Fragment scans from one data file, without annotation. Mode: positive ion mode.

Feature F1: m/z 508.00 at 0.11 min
208.9897 <3.6>,
227.0107 <13.0>,
340.1170 <2.7>,
391.1198 <35.7>,
419.1334 <100.0>,
437.0845 <13.0>,
462.0899 <5.2>,
490.0547 <28.0>

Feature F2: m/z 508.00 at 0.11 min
208.9871 <3.7>,
227.0093 <13.2>,
340.1167 <2.7>,
391.1177 <36.0>,
419.1288 <100.0>,
437.0821 <13.2>,
462.0887 <5.3>,
490.0546 <28.4>

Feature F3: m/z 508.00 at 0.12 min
208.9872 <3.7>,
227.0093 <13.3>,
340.1187 <2.8>,
391.1170 <36.3>,
419.1259 <100.0>,
437.0841 <13.3>,
462.0901 <5.4>,
490.0538 <28.7>

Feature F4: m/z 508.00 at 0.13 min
208.9830 <3.8>,
227.0092 <13.4>,
340.1166 <2.8>,
391.1160 <36.6>,
419.1208 <100.0>,
437.0803 <13.6>,
462.0900 <5.4>,
490.0541 <28.8>

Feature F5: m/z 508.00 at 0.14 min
208.9827 <3.8>,
227.0087 <13.6>,
340.1170 <2.8>,
391.1166 <36.8>,
401.0958 <2.0>,
419.1182 <100.0>,
437.0811 <13.7>,
462.0903 <5.5>,
490.0562 <29.3>

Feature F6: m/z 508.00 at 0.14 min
208.9810 <3.9>,
227.0067 <13.7>,
340.1111 <2.9>,
391.1141 <37.1>,
401.0916 <2.0>,
419.1125 <100.0>,
437.0797 <13.8>,
462.0889 <5.5>,
490.0541 <29.6>

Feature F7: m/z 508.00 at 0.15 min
208.9802 <3.9>,
227.0054 <13.9>,
340.1132 <3.0>,
391.1123 <37.4>,
401.0913 <2.1>,
419.1085 <100.0>,
437.0814 <13.9>,
462.0875 <5.5>,
490.0521 <29.8>

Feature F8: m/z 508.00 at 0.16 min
208.9794 <3.9>,
227.0049 <13.9>,
340.1141 <3.0>,
391.1122 <37.5>,
401.0931 <2.0>,
419.1067 <100.0>,
437.0800 <14.0>,
462.0879 <5.5>,
490.0517 <30.0>

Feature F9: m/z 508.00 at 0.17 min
208.9806 <3.9>,
227.0066 <14.0>,
340.1223 <3.1>,
391.1122 <37.6>,
401.0930 <2.1>,
419.1049 <100.0>,
437.0798 <14.1>,
462.0880 <5.6>,
490.0520 <30.3>

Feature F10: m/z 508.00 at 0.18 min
208.9804 <4.0>,
227.0077 <14.1>,
340.1247 <3.0>,
391.1121 <37.7>,
401.0977 <2.0>,
419.1046 <100.0>,
437.0777 <14.2>,
462.0891 <5.6>,
490.0542 <30.3>

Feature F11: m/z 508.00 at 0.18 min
208.9811 <4.0>,
227.0074 <14.1>,
340.1246 <3.0>,
391.1121 <37.9>,
401.0939 <2.1>,
419.1025 <100.0>,
437.0784 <14.2>,
462.0893 <5.6>,
490.0551 <30.6>

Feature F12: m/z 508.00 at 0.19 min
208.9823 <4.0>,
227.0089 <14.2>,
340.1263 <3.1>,
391.1132 <38.0>,
401.0697 <2.0>,
419.1009 <100.0>,
437.0810 <14.2>,
462.0916 <5.7>,
490.0576 <30.6>

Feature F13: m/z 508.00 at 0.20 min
208.9826 <4.0>,
227.0075 <14.2>,
340.1142 <3.0>,
391.1117 <38.4>,
401.0666 <2.0>,
419.0961 <100.0>,
437.0822 <14.4>,
462.0905 <5.6>,
490.0539 <30.9>

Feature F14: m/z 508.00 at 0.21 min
208.9818 <4.0>,
227.0071 <14.3>,
340.1131 <3.0>,
391.1107 <38.6>,
401.0666 <2.0>,
419.0933 <100.0>,
437.0812 <14.3>,
462.0893 <5.6>,
490.0548 <31.0>

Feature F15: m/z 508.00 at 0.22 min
208.9823 <4.0>,
227.0074 <14.4>,
340.1223 <3.1>,
391.1115 <38.7>,
401.0832 <2.1>,
419.0923 <100.0>,
437.0809 <14.2>,
462.0896 <5.6>,
490.0551 <31.1>

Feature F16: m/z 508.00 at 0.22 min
208.9844 <4.0>,
227.0084 <14.5>,
340.1240 <3.1>,
391.1139 <38.8>,
401.0834 <2.1>,
419.0920 <100.0>,
437.0838 <14.3>,
462.0917 <5.7>,
490.0575 <31.2>

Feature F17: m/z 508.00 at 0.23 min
208.9846 <4.0>,
227.0077 <14.5>,
340.1238 <3.1>,
391.1148 <38.9>,
401.0827 <2.1>,
419.0918 <100.0>,
437.0838 <14.4>,
462.0912 <5.8>,
490.0583 <31.3>

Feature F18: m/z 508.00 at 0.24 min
208.9827 <4.1>,
227.0064 <14.7>,
340.1208 <3.2>,
391.1141 <38.9>,
419.0900 <100.0>,
437.0833 <14.4>,
462.0905 <5.8>,
490.0581 <31.3>

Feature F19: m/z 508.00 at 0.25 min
208.9836 <4.1>,
227.0073 <14.8>,
340.1221 <3.2>,
391.1146 <39.0>,
401.0799 <2.0>,
419.0903 <100.0>,
437.0860 <14.5>,
462.0937 <5.8>,
490.0602 <31.3>

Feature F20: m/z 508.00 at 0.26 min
208.9823 <4.2>,
227.0058 <15.0>,
340.1201 <3.2>,
391.1133 <39.1>,
401.0764 <2.1>,
419.0868 <100.0>,
437.0855 <14.6>,
462.0887 <5.8>,
490.0582 <31.4>

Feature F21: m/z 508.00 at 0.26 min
208.9820 <4.0>,
227.0065 <14.6>,
340.1218 <3.1>,
391.1138 <38.4>,
401.0747 <2.0>,
419.0896 <100.0>,
437.0864 <14.2>,
462.0901 <5.6>,
490.0577 <30.8>

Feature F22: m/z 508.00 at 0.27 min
208.9855 <3.8>,
227.0094 <13.9>,
340.1252 <2.9>,
391.1169 <36.7>,
419.1058 <100.0>,
437.0896 <13.5>,
462.0951 <5.3>,
490.0603 <29.4>

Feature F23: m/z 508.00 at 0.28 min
208.9840 <3.8>,
227.0098 <13.9>,
340.1226 <2.9>,
391.1167 <36.8>,
419.1036 <100.0>,
437.0892 <13.5>,
462.0946 <5.3>,
490.0595 <29.5>

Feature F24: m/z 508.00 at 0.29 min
208.9824 <3.8>,
227.0074 <14.0>,
340.1193 <3.0>,
391.1147 <37.2>,
419.1011 <100.0>,
437.0881 <13.6>,
462.0949 <5.4>,
490.0595 <29.6>

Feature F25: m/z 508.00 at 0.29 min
208.9857 <3.6>,
227.0107 <13.3>,
340.1240 <2.8>,
391.1172 <35.7>,
419.1154 <100.0>,
437.0876 <13.1>,
462.0946 <5.1>,
490.0625 <28.4>

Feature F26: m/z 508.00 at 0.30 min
208.9848 <3.7>,
227.0108 <13.4>,
340.1237 <2.8>,
391.1162 <35.9>,
419.1127 <100.0>,
437.0848 <13.2>,
462.0977 <5.1>,
490.0609 <28.8>

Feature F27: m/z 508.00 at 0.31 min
208.9871 <3.7>,
227.0101 <13.6>,
340.1250 <2.8>,
391.1187 <36.3>,
419.1111 <100.0>,
437.0883 <13.3>,
462.0957 <5.2>,
490.0610 <29.1>

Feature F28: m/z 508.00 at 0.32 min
208.9871 <3.7>,
227.0095 <13.6>,
340.1256 <2.9>,
391.1183 <36.5>,
419.1098 <100.0>,
437.0875 <13.5>,
462.0992 <5.2>,
490.0613 <29.1>

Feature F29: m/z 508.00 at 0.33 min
208.9872 <3.8>,
227.0098 <13.7>,
340.1290 <2.9>,
391.1183 <36.7>,
419.1081 <100.0>,
437.0888 <13.6>,
462.1010 <5.3>,
490.0622 <29.2>

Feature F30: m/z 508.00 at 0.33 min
208.9865 <3.7>,
227.0108 <13.3>,
340.1307 <2.8>,
391.1208 <35.7>,
419.1211 <100.0>,
437.0888 <13.3>,
462.1058 <5.1>,
490.0638 <28.4>

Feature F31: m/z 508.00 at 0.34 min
208.9886 <3.8>,
227.0117 <13.5>,
340.1302 <2.9>,
391.1223 <36.2>,
419.1192 <100.0>,
437.0898 <13.4>,
462.1044 <5.2>,
490.0652 <28.9>

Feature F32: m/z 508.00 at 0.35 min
208.9872 <3.8>,
227.0128 <13.6>,
340.1280 <2.9>,
391.1203 <36.6>,
419.1164 <100.0>,
437.0903 <13.6>,
462.1035 <5.2>,
490.0652 <29.4>

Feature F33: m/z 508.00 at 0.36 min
208.9870 <3.9>,
227.0116 <13.7>,
340.1291 <3.0>,
391.1198 <36.9>,
419.1118 <100.0>,
437.0870 <13.7>,
462.0998 <5.3>,
490.0635 <29.7>

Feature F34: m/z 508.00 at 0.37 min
208.9912 <3.8>,
227.0156 <13.2>,
340.1335 <2.8>,
391.1253 <35.9>,
419.1343 <100.0>,
437.0899 <13.3>,
462.1021 <5.1>,
490.0662 <28.5>

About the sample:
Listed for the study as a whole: Serratia, Stenotrophomonas, Pantoea, Xenorhabdus
Instrument: LTQ Velos
Study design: Bacteria isolated from the guts of cycad-feeding insects were screened for siderophores, including desferrioxamines, by GNPS molecular networking. Cultures were grown with and without ferric iron and HPLC-pooled peaks were analysed. The study compares siderophore chemistry across the genera Serratia, Pantoea and Stenotrophomonas.
Material: bacterial culture extract
Project: Desferrioxamine from 9 bacteria in insects that feed from cycads
MassIVE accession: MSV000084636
